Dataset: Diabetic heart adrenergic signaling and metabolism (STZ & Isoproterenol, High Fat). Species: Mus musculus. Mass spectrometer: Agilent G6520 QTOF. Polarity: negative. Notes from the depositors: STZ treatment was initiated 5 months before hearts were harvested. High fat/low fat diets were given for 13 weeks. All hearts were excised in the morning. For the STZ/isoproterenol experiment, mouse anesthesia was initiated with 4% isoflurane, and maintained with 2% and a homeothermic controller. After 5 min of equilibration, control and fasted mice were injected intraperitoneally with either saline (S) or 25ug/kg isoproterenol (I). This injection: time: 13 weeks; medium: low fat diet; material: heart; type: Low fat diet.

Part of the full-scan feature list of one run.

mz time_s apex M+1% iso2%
135.131 344 9.7e2 - -
381.090 344 7.8e2 - -
804.533 345 2.7e3 - -
836.526 346 3.7e3 - -
720.453 346 1.1e3 - -
718.226 346 9.9e2 - -
752.443 346 9.0e2 - -
269.224 347 9.1e2 - -
464.145 348 3.0e3 - -
315.246 348 2.8e3 20 -
797.517 348 1.7e3 - -
680.605 348 1.7e3 59 -
625.246 348 1.1e3 - -
558.126 348 1.0e3 - -
763.541 348 9.6e2 - -
309.207 348 8.2e2 - -
761.522 349 1.9e3 - -
343.114 349 1.6e3 - -
159.123 349 8.4e2 - -
845.530 349 7.9e2 - -
647.227 350 9.1e2 - -
254.068 350 8.3e2 - -
306.044 350 7.8e2 - -
486.127 351 3.7e3 22 37
340.998 351 1.4e3 - -
615.081 351 9.9e2 - -
382.983 351 8.9e2 - -
327.022 352 3.7e3 - -
465.148 352 1.8e3 - -
466.143 352 1.4e3 - -
1112.964 352 1.2e3 - -
592.353 352 8.9e2 - -
173.115 353 1.9e3 - -
180.042 353 1.3e3 - -
907.534 353 1.1e3 - -
849.576 353 9.9e2 - -
224.067 353 9.3e2 - -
289.049 354 3.0e3 - -
719.450 354 2.1e3 - -
173.113 354 1.6e3 - -
750.510 355 3.0e3 - -
198.067 355 2.1e3 - -
751.447 355 1.9e3 42 -
239.070 355 1.6e3 - -
326.030 355 1.6e3 - -
882.506 355 1.5e3 - -
1048.611 355 8.6e2 80 -
823.554 355 8.2e2 - -
313.232 356 1.0e3 - -
147.081 357 1.5e3 - -
442.127 357 1.0e3 - -
155.102 357 9.8e2 - -
203.990 357 8.8e2 - -
862.534 357 8.6e2 59 -
892.562 358 2.9e3 - -
647.230 358 1.0e3 - -
881.500 359 2.8e3 - -
798.520 359 9.9e2 - -
381.091 359 9.4e2 - -
900.505 359 8.4e2 - -
760.477 360 3.7e3 - -
761.518 360 1.7e3 - -
271.094 360 1.5e3 - -
616.454 360 7.9e2 - -
254.071 361 1.1e3 - -
466.148 361 1.0e3 - -
906.567 361 1.0e3 - -
558.453 361 7.8e2 - -
488.237 362 1.0e3 - -
391.278 362 9.7e2 - -
777.498 362 7.7e2 - -
359.109 363 1.1e3 - -
208.063 363 8.0e2 - -
893.570 364 2.0e3 - -
764.538 364 1.0e3 - -
171.097 364 8.5e2 - -
222.087 366 2.0e3 - -
761.482 366 1.8e3 - -
761.559 366 1.5e3 - -
213.141 366 9.2e2 - -
197.075 366 8.9e2 - -
247.040 366 8.3e2 - -
101.022 368 1.7e3 - -
391.283 368 9.2e2 - -
262.121 368 7.9e2 - -
681.606 369 9.9e2 - -
769.513 369 9.8e2 - -
802.544 369 8.1e2 - -
249.140 370 1.2e3 - -
965.987 370 1.2e3 - -
762.534 370 9.4e2 - -
711.926 370 9.0e2 - -
116.964 370 8.4e2 - -
121.028 370 8.1e2 - -
328.230 370 7.7e2 - -
763.549 371 9.8e2 - -
538.179 372 1.6e3 - -
479.168 372 1.2e3 - -
117.072 373 9.3e2 - -
227.196 374 1.4e3 - -
285.093 375 2.8e3 - -
777.509 376 9.7e2 - -
381.086 376 9.4e2 - -
171.098 377 1.1e3 - -
160.094 378 1.4e3 - -
789.516 378 1.1e3 - -
874.475 378 7.7e2 - -
165.087 380 1.5e3 - -
721.473 381 3.0e3 - -
155.104 381 2.9e3 - -
695.452 381 1.5e3 - -
176.041 381 1.4e3 - -
378.081 382 2.6e3 - -
847.604 382 9.2e2 - -
810.506 382 9.0e2 - -
842.950 382 8.0e2 - -
825.526 383 2.1e3 - -
870.565 383 1.6e3 - -
146.019 383 8.7e2 - -
94.923 383 8.3e2 - -
343.117 384 2.5e3 19 -
838.531 384 1.0e3 - -
810.517 384 8.9e2 - -
706.620 385 7.9e2 - -
777.521 386 1.1e3 - -
215.029 386 8.5e2 - -
909.547 386 7.9e2 - -
380.084 387 1.2e3 - -
769.518 387 1.0e3 - -
221.065 388 1.4e3 - -
727.463 388 9.2e2 - -
737.503 389 1.1e3 - -
92.926 389 1.1e3 - -
757.527 389 8.1e2 - -
851.556 390 2.5e3 - -
780.535 390 2.4e3 64 -
110.974 390 1.4e3 - -
198.069 390 1.2e3 - -
159.099 391 1.6e3 - -
173.092 391 7.7e2 - -
442.124 393 8.6e2 - -
722.475 394 1.8e3 - -
876.520 394 9.5e2 - -
812.519 395 1.8e3 - -
886.524 395 1.1e3 - -
874.479 395 8.8e2 67 -
874.577 395 7.9e2 - -
826.534 396 2.8e3 - -
221.066 396 1.4e3 - -
380.082 396 9.6e2 - -
171.130 396 9.2e2 - -
716.511 397 8.7e2 - -
243.041 398 1.3e3 - -
266.077 398 8.2e2 - -
1009.990 398 7.7e2 - -
788.512 400 3.5e3 - -
753.463 400 8.2e2 - -
877.553 400 7.9e2 - -
465.143 401 1.1e3 - -
681.600 401 8.5e2 - -
442.128 403 1.1e3 - -
146.019 403 9.4e2 - -
743.522 406 1.7e3 - -
736.474 406 1.0e3 - -
813.521 406 1.0e3 - -
876.527 406 8.9e2 - -
827.536 408 1.7e3 - -
814.533 408 9.7e2 - -
796.520 409 1.0e3 - -
242.076 409 9.1e2 - -
171.132 410 1.0e3 - -
391.279 410 9.1e2 - -
852.549 412 2.3e3 - -
465.153 413 1.2e3 - -
208.065 413 1.1e3 - -
876.514 413 1.1e3 - -
137.021 414 9.5e2 - -
838.537 414 9.3e2 - -
289.048 414 9.1e2 - -
727.487 414 8.0e2 - -
329.238 415 1.3e3 - -
600.232 415 9.7e2 - -
807.525 415 8.7e2 - -
681.605 415 8.7e2 - -
799.531 415 8.1e2 - -
271.097 416 1.2e3 - -
221.067 416 9.6e2 - -
190.012 416 8.0e2 - -
847.585 418 9.8e2 - -
171.099 419 2.0e3 - -
789.521 419 1.5e3 - -
814.527 419 1.2e3 - -
1121.997 419 9.2e2 - -
757.535 420 1.8e3 - -
768.529 421 3.7e3 - -
141.088 421 8.2e2 - -
761.519 423 1.5e3 - -
861.522 423 1.4e3 43 -
325.025 423 7.7e2 - -
698.472 425 2.5e3 - -
